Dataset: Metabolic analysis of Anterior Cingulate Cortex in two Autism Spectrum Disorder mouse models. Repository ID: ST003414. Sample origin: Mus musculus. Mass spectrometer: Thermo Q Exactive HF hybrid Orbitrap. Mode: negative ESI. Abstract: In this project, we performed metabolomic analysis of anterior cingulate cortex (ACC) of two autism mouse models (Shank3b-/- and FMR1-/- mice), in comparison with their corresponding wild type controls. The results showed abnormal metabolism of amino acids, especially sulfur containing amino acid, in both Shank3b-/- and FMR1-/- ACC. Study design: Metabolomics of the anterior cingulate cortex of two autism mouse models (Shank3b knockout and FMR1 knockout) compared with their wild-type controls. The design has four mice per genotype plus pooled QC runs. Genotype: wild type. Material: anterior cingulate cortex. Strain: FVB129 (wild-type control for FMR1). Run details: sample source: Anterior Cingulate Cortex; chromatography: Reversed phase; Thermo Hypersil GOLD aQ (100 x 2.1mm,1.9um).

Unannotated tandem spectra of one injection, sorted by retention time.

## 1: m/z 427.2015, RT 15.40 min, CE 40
# Product m/z|Abundance (%)
52.0559|4
168.9637|50
182.9792|100
200.9899|6
295.8234|5
302.2772|15
380.9358|6
387.0235|4
395.1748|22
427.2046|40

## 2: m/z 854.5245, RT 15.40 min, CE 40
# Product m/z|Abundance (%)
78.9592|100
152.9964|54
244.2184|23
283.2653|46
302.2981|31
646.3318|28
854.5141|88

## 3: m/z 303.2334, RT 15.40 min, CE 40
# Product m/z|Abundance (%)
64.9063|19
303.2330|100

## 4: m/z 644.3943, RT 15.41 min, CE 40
# Product m/z|Abundance (%)
75.0875|31
83.0504|84
181.0875|98
202.9866|39
222.2050|37
283.2646|98
286.0711|42
302.3067|100
606.7387|41
644.3875|72

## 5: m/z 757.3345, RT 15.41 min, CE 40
# Product m/z|Abundance (%)
115.9212|100
130.9446|39
221.8525|14
239.2557|13

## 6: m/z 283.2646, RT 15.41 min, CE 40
# Product m/z|Abundance (%)
70.8153|1
283.2648|100

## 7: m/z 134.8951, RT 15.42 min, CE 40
# Product m/z|Abundance (%)
60.9090|1
99.9260|6
120.9772|2
134.8950|100

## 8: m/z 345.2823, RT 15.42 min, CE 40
# Product m/z|Abundance (%)
53.4677|77
60.7490|76
74.8097|84
74.8743|85
85.8033|100
129.9190|81
180.2293|91

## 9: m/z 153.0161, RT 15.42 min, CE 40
# Product m/z|Abundance (%)
78.9592|6
109.8440|3
133.0097|100
134.0096|4
153.0163|20

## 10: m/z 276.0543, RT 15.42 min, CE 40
# Product m/z|Abundance (%)
130.0176|57
131.0143|100
144.0335|31
145.0297|27

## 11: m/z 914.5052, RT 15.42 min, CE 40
# Product m/z|Abundance (%)
78.9593|100
115.9210|41
116.0942|22
152.9963|66
283.2633|42
302.2996|88
401.8546|22
807.8082|22

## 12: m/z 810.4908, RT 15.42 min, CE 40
# Product m/z|Abundance (%)
78.9594|100
152.9964|37
255.2363|17
283.2658|52
303.2350|23
327.2354|25
419.2562|17
641.1382|17
723.4951|31
810.5015|37
